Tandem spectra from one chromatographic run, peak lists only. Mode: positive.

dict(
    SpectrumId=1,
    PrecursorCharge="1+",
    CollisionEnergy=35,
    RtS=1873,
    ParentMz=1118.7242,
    Mz=[811.2836, 938.2220, 578.6294, 697.2202, 747.8129, 953.1801, 1043.4446, 630.2086, 1072.2690, 681.3331, 770.4166, 1098.5300, 1086.4153, 955.5715],
    relInt=[100, 74, 73, 72, 48, 41, 38, 37, 31, 31, 22, 22, 20, 15]
)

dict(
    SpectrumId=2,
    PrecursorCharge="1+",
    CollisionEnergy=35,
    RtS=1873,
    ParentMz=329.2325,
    Mz=[252.9636, 311.1822, 250.9899, 286.1599, 285.0775, 288.0463, 175.0561, 177.0719, 283.2515, 99.1150, 187.0301, 293.2631, 255.0331, 181.1613, 227.2648, 275.1951, 320.0356, 268.1665, 171.1115, 194.2037, 271.0056],
    relInt=[100, 83, 61, 28, 25, 23, 23, 22, 14, 10, 9, 9, 7, 6, 5, 5, 5, 4, 4, 3, 3]
)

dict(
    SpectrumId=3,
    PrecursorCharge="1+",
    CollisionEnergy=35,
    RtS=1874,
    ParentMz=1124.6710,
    Mz=[1066.5945, 1065.5685, 1106.6246, 1105.6874, 995.5255, 994.5063, 1096.6356, 1038.7103],
    relInt=[100, 54, 23, 15, 6, 5, 4, 4]
)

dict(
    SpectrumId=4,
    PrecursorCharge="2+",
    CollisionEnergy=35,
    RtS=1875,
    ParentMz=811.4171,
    Mz=[736.9425, 680.4954, 788.5346, 1165.5564, 722.9681, 666.5817, 793.6942, 1222.5270, 1164.6492, 679.7867, 1066.5564, 1166.4998, 737.9534, 665.9206, 1065.5181, 1221.5210],
    relInt=[100, 44, 14, 14, 10, 9, 7, 7, 7, 7, 6, 6, 5, 4, 4, 3]
)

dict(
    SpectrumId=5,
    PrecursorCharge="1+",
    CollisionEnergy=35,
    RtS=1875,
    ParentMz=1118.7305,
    Mz=[744.3379, 1100.7351, 1020.3544, 796.2864, 626.4131, 682.2263, 937.6681, 501.0175, 908.6304, 939.4047],
    relInt=[100, 91, 74, 72, 65, 62, 47, 46, 46, 28]
)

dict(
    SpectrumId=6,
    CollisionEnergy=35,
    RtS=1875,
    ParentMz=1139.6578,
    Mz=[1081.5541, 1121.5717, 1010.4692],
    relInt=[100, 43, 3]
)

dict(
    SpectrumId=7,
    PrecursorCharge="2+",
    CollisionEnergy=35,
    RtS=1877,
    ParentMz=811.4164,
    Mz=[736.7707, 680.2086, 737.4989, 788.6252, 722.9620, 666.3656, 1165.5471, 681.0556, 1222.5363, 1164.5273, 793.6164, 1066.5391, 1166.5928, 794.2779, 1065.4788, 802.1391, 1221.4799],
    relInt=[100, 44, 33, 23, 18, 15, 13, 11, 10, 8, 8, 7, 7, 4, 4, 4, 3]
)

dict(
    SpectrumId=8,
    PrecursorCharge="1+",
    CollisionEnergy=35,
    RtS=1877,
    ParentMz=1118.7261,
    Mz=[956.5255, 833.6074, 989.3499, 776.3350, 1041.4867, 939.5414, 797.1784],
    relInt=[100, 51, 45, 30, 22, 17, 10]
)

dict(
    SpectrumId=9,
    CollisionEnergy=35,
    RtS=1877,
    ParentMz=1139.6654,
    Mz=[1081.5619, 1121.5693, 1010.6013],
    relInt=[100, 38, 3]
)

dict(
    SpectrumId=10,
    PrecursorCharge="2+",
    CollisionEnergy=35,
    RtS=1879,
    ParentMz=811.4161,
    Mz=[737.1654, 680.2542, 736.4559, 1165.4816, 680.9661, 788.3144, 722.8519, 666.2249, 788.9468, 1164.4836, 1066.5281, 1222.4834, 793.4052, 728.0836, 1166.4888, 802.1552, 794.2626, 1065.4541, 308.1756],
    relInt=[100, 42, 23, 18, 16, 15, 11, 10, 7, 7, 7, 7, 6, 6, 6, 5, 5, 4, 3]
)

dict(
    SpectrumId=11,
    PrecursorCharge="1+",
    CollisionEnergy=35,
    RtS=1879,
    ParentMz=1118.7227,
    Mz=[1100.2839, 1100.8969, 1024.5259, 794.6554, 666.2178, 1070.6094, 1074.5024, 646.9609, 1005.4363, 973.2825, 919.7286, 669.2148, 793.9303],
    relInt=[100, 48, 46, 42, 36, 32, 32, 25, 24, 21, 20, 16, 15]
)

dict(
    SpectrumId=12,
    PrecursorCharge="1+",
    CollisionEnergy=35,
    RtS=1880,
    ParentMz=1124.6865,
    Mz=[1066.6510, 1106.6471, 1065.8878, 995.6910, 1067.7074, 1038.5737, 1096.7820],
    relInt=[100, 29, 19, 6, 4, 4, 3]
)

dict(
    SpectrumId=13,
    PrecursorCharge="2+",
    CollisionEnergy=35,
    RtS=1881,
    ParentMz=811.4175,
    Mz=[736.7582, 680.2607, 737.4858, 1165.5797, 680.9960, 788.3563, 666.1916, 722.7384, 1066.5739, 1222.5531, 1164.6661, 794.0309, 723.4624, 789.0930, 1166.4419, 802.1183, 667.0189, 793.1894, 727.9870, 1065.4152, 995.4470, 1221.6465, 1223.6440],
    relInt=[100, 52, 38, 21, 18, 16, 11, 10, 10, 10, 9, 9, 9, 7, 5, 5, 5, 5, 5, 4, 4, 4, 3]
)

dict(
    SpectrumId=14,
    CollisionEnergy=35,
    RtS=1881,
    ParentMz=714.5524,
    Mz=[696.2787, 585.6461, 683.6417, 670.8174, 482.7419, 657.1969, 496.3223, 706.1094, 599.9269, 586.7330, 660.4131, 573.6708, 671.5883, 534.4887, 695.0531, 669.8922, 386.1044, 472.8152, 598.7998, 398.2972, 484.2203, 681.9607, 391.2971],
    relInt=[100, 29, 28, 27, 26, 24, 21, 20, 18, 16, 14, 13, 12, 11, 11, 10, 10, 7, 7, 6, 6, 5, 4]
)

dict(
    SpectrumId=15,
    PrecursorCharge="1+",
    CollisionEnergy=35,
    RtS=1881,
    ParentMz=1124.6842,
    Mz=[1066.5962, 1106.5764, 1065.8881, 995.6184, 1038.5920],
    relInt=[100, 29, 17, 8, 4]
)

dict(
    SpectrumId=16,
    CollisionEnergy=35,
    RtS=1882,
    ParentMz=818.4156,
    Mz=[786.5820, 736.4956, 679.9309, 778.1503, 744.5550, 800.7651, 801.4080, 722.3016, 472.1772, 688.1013, 808.4070, 665.8012, 722.9431, 666.4296, 728.0658, 571.3359, 809.6683, 795.4929, 642.1929, 777.2381, 791.3410, 699.2519],
    relInt=[100, 62, 57, 45, 17, 14, 9, 8, 8, 7, 7, 7, 6, 6, 5, 5, 4, 4, 4, 4, 4, 4]
)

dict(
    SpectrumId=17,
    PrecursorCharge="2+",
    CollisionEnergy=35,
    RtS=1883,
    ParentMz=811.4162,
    Mz=[736.8332, 680.5827, 737.5342, 788.5145, 1165.5370, 679.9777, 722.9840, 666.3254, 793.6070, 1164.5361, 1222.4688, 728.0634, 1066.5507, 1166.5464, 681.4869, 1065.6201, 995.3824],
    relInt=[100, 37, 22, 20, 20, 18, 18, 13, 11, 9, 8, 6, 6, 5, 4, 4, 3]
)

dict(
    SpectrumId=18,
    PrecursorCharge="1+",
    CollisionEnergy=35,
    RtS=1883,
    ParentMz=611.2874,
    Mz=[450.2175, 399.1751, 449.2499, 398.2249, 579.2887, 397.1966, 448.3273, 367.2642, 438.1559, 195.0233, 437.2029, 366.2077, 196.1292, 370.1905, 236.2216, 436.2006, 237.2235, 369.2449, 594.2921, 578.6323, 368.2953, 593.2474, 197.1295, 365.2898, 415.1232, 238.1039],
    relInt=[100, 86, 64, 57, 37, 34, 18, 14, 13, 13, 10, 9, 9, 8, 8, 7, 6, 6, 6, 6, 5, 4, 4, 4, 3, 3]
)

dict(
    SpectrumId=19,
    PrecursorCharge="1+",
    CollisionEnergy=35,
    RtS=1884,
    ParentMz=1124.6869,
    Mz=[1066.4980, 1106.5867, 995.6072, 1038.6248],
    relInt=[100, 26, 6, 3]
)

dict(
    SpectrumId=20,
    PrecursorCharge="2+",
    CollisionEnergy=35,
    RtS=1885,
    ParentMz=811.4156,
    Mz=[736.9594, 680.2547, 1165.5315, 680.9982, 788.3134, 666.1622, 723.0969, 1222.5710, 788.9847, 1164.4751, 1066.3906, 1166.5298, 728.1568, 793.2957, 794.1479, 737.9288, 667.0178],
    relInt=[100, 38, 15, 12, 12, 10, 9, 7, 7, 6, 6, 5, 5, 4, 4, 3, 3]
)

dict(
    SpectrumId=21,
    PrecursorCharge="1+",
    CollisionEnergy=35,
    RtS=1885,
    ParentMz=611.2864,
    Mz=[450.2404, 399.2622, 449.2913, 398.2560, 579.3515, 397.2536, 448.2395, 196.1427, 438.2977, 366.2392, 437.2047, 370.3013, 369.2814, 195.0281, 367.2025, 594.2004, 236.0876, 436.2485, 237.0894, 368.2285, 365.2358, 593.2870, 197.1067],
    relInt=[100, 82, 62, 50, 39, 33, 16, 12, 12, 11, 10, 9, 9, 9, 8, 7, 7, 6, 6, 5, 5, 4, 4]
)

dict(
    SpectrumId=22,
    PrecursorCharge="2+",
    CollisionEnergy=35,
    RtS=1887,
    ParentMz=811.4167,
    Mz=[736.7379, 680.2398, 737.4796, 788.4152, 1165.4608, 680.9821, 793.8646, 722.8028, 666.5338, 1222.5315, 1066.4664, 1164.4790, 1166.5402, 728.2190, 723.4399, 665.7650, 802.1349, 1221.7839, 995.5789, 1065.3279, 671.6715, 1223.5154],
    relInt=[100, 47, 41, 27, 21, 15, 11, 11, 11, 10, 9, 9, 8, 7, 5, 4, 4, 4, 4, 4, 4, 3]
)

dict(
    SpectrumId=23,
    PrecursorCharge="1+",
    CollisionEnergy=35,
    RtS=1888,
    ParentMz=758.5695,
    Mz=[502.3042, 496.3986, 520.6406, 478.3834, 667.7066, 740.3905, 534.4829, 632.1648, 575.4889, 573.4317, 281.2305, 354.9899, 319.1787, 448.1829, 341.2411, 713.7101, 419.3024],
    relInt=[100, 88, 63, 57, 49, 40, 27, 26, 25, 21, 19, 15, 13, 12, 8, 7, 6]
)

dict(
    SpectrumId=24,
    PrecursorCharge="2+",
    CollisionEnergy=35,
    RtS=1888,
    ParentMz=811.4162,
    Mz=[736.7836, 680.2312, 737.5416, 1165.5635, 788.4229, 666.3537, 680.9474, 722.8000, 793.5828, 1222.4905, 1166.5315, 728.1223, 1164.5653, 1066.5127, 1065.5813, 789.1943, 994.4971, 995.4253, 1221.3978, 1223.4994],
    relInt=[100, 54, 24, 20, 19, 16, 15, 13, 10, 7, 7, 7, 7, 6, 5, 4, 4, 4, 3, 3]
)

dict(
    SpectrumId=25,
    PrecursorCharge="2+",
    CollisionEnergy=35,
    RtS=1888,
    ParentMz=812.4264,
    Mz=[737.9400, 737.1208, 680.6155, 681.4468, 789.2802, 667.2719, 794.6472, 723.9832, 1166.5111, 1167.5210, 1165.4946, 723.1348, 790.0125, 1223.5392, 1067.4564, 1066.4122, 666.2604, 729.1867, 1068.5139, 1224.6128, 1222.5093, 803.0748, 728.2366, 996.5334, 1164.4443],
    relInt=[100, 59, 43, 34, 21, 16, 13, 12, 11, 11, 9, 7, 6, 6, 6, 6, 5, 5, 5, 5, 4, 4, 3, 3, 3]
)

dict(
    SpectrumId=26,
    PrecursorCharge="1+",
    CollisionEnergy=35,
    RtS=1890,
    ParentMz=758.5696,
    Mz=[496.1711, 502.5073, 478.5614, 520.5830, 575.3655, 281.1124, 497.1693, 266.9796, 440.1244, 451.5393, 660.5986, 335.7895, 739.9288, 591.9148, 248.9930, 741.3596, 596.3948, 299.9773, 486.1624],
    relInt=[100, 65, 58, 55, 54, 38, 26, 20, 16, 14, 11, 11, 10, 10, 8, 8, 7, 4, 4]
)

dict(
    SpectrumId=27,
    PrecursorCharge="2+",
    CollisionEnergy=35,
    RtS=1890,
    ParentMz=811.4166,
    Mz=[736.7460, 680.2047, 737.5369, 680.9417, 1165.5066, 788.3311, 722.8386, 793.6566, 666.3760, 789.0383, 1164.5266, 1066.4523, 728.2173, 1222.5114, 1166.5155, 723.5674, 667.0203, 1065.4834, 1223.5569, 802.0413, 1221.4963, 665.7639, 794.5889, 995.4680],
    relInt=[100, 47, 47, 21, 20, 17, 13, 13, 10, 10, 8, 8, 8, 8, 6, 5, 5, 4, 4, 3, 3, 3, 3, 3]
)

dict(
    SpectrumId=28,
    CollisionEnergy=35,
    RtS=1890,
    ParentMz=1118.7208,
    Mz=[956.5425, 969.1248, 954.8961, 705.5269, 558.1525, 938.3099, 896.7958, 998.7885, 731.3297, 1044.3345, 794.2437],
    relInt=[100, 25, 19, 18, 14, 13, 13, 10, 9, 7, 6]
)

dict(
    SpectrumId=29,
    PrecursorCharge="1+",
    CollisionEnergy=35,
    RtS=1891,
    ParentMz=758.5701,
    Mz=[502.3065, 496.3445, 478.2861, 596.6010, 638.5126, 722.0734, 520.1306, 740.2260, 644.4294, 419.2831, 501.4554, 649.2120, 462.2224, 481.3701, 573.1104, 703.3931, 440.3207, 412.3527, 248.8481, 575.2566, 442.8675, 319.3655, 722.9974],
    relInt=[100, 71, 52, 36, 25, 19, 17, 16, 15, 14, 9, 9, 8, 7, 6, 6, 6, 6, 5, 4, 4, 4, 3]
)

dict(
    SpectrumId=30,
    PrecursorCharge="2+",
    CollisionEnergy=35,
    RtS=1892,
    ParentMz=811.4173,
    Mz=[736.7827, 680.6243, 737.4803, 788.5311, 1165.5220, 722.9788, 793.5674, 679.7665, 666.5834, 1066.4823, 1164.5464, 1222.5286, 665.8954, 1166.5168, 794.5483, 802.0217, 1065.4270, 728.5124, 995.4205, 1067.6021, 1221.5696],
    relInt=[100, 57, 34, 25, 19, 18, 11, 10, 9, 9, 9, 7, 7, 6, 4, 4, 4, 4, 4, 3, 3]
)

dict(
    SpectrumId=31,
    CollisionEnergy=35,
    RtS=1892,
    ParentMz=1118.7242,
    Mz=[956.2833, 519.2679, 1100.0674, 650.5530, 575.3632, 663.3048, 681.4207, 485.6580, 666.1434, 920.5020, 500.1745, 442.9993, 1070.6974],
    relInt=[100, 41, 33, 33, 31, 26, 24, 20, 18, 16, 16, 10, 4]
)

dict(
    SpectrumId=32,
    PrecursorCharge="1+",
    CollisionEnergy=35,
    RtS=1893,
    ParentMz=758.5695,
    Mz=[478.4696, 502.4736, 496.2555, 520.3087, 740.1840, 429.1476, 596.3231, 573.5030, 425.4971, 575.7360, 552.7787, 477.2357, 488.2000, 369.2923, 620.6426, 610.0270, 730.0043, 503.3976, 281.0355],
    relInt=[100, 100, 70, 54, 51, 39, 39, 38, 34, 27, 21, 20, 20, 14, 13, 12, 8, 8, 6]
)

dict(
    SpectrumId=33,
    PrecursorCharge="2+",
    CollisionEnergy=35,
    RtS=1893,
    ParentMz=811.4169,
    Mz=[737.1235, 680.3730, 736.4959, 788.4587, 1165.5183, 722.8332, 666.2252, 794.0284, 1222.5524, 1164.4493, 1066.4717, 667.0802, 1166.5354, 727.7493, 728.4993, 1065.4385, 308.1836, 793.2130, 1221.6240, 681.3762, 1223.6093],
    relInt=[100, 72, 27, 24, 19, 13, 13, 10, 10, 9, 7, 6, 5, 5, 4, 4, 4, 3, 3, 3, 3]
)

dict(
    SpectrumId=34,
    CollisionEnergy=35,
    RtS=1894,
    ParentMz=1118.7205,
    Mz=[980.0042, 938.6652, 608.3823, 568.5894, 559.4396, 956.1423, 955.0637, 626.8715, 620.8273, 794.4631, 984.0856],
    relInt=[100, 89, 59, 48, 43, 36, 23, 20, 18, 15, 10]
)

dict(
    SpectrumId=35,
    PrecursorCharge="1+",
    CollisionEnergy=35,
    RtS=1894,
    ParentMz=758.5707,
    Mz=[502.2747, 496.4775, 281.2472, 683.3271, 740.3239, 478.3578, 596.4762, 575.4885, 462.3226, 249.0196, 739.4310, 635.0743, 355.3817, 479.4702, 428.8145, 578.4525, 517.5642, 741.4650, 393.2593, 338.2175, 552.5640, 699.0478, 562.2717],
    relInt=[100, 73, 32, 30, 24, 23, 16, 16, 16, 14, 10, 10, 10, 9, 8, 7, 7, 7, 7, 7, 4, 4, 3]
)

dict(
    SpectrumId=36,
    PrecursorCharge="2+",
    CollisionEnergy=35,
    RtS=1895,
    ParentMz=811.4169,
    Mz=[736.7594, 680.2659, 737.5657, 788.5104, 680.9802, 1165.5609, 722.9971, 666.1826, 1164.5337, 794.0347, 1066.5330, 1222.5620, 727.9373, 1166.5671, 666.8796, 801.9260, 995.4970, 793.3561, 1223.5923, 1065.5060],
    relInt=[100, 56, 41, 26, 20, 19, 19, 11, 11, 10, 7, 7, 6, 6, 5, 5, 4, 4, 4, 3]
)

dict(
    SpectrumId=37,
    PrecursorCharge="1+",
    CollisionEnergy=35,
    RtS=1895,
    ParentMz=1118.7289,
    Mz=[1100.2489, 663.1411, 981.9904, 924.6333, 705.2036, 666.3289, 668.4758, 776.5898, 1070.4561, 990.2946, 794.4753, 923.8594, 1016.5328, 779.4485, 710.5337],
    relInt=[100, 87, 83, 71, 59, 56, 56, 51, 50, 49, 36, 34, 28, 25, 21]
)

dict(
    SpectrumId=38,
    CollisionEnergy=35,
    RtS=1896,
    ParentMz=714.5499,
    Mz=[552.2697, 696.2054, 629.9107, 617.3248, 683.9518, 573.1556, 641.0759, 639.7562, 516.4065, 678.1187, 647.7897, 440.3300, 605.3165, 461.2524, 468.2757, 401.1324, 610.3597, 459.9338, 354.1694, 445.2956, 253.1221, 684.6576, 449.3056, 668.7048, 296.3169, 653.2892, 383.3624, 564.3169, 534.7326, 687.0408],
    relInt=[100, 83, 45, 40, 38, 33, 30, 24, 23, 22, 21, 21, 19, 19, 17, 17, 16, 14, 11, 10, 10, 10, 8, 8, 7, 7, 6, 5, 5, 3]
)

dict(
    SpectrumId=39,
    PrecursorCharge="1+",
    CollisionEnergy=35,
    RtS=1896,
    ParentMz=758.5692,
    Mz=[502.4542, 478.5383, 496.3616, 265.2322, 281.1295, 596.1015, 448.4495, 668.4247, 676.7278, 300.3515, 575.4833, 520.2708, 399.1907, 599.9529, 632.2338, 573.6612],
    relInt=[100, 48, 40, 18, 17, 14, 12, 9, 8, 6, 5, 5, 4, 4, 4, 3]
)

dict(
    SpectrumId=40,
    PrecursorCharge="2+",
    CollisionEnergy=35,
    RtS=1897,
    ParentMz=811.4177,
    Mz=[736.7802, 680.2496, 737.4951, 788.5017, 1165.5430, 680.9863, 666.2448, 722.7492, 1222.5382, 793.8816, 1164.7002, 1066.5216, 667.0267, 723.5192, 995.5122, 1065.4624, 802.1247, 727.7634, 1166.5770, 728.3831, 1067.4895, 793.2036],
    relInt=[100, 49, 33, 22, 21, 15, 13, 11, 10, 10, 9, 7, 6, 5, 5, 5, 5, 4, 4, 4, 3, 3]
)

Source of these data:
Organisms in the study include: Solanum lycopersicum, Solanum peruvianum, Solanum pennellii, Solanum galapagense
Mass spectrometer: LTQ-FT (Thermo Fisher Scientific)
Run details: cultivar: LA3858; tissue: fruit; organism: Solanum peruvianum
Project: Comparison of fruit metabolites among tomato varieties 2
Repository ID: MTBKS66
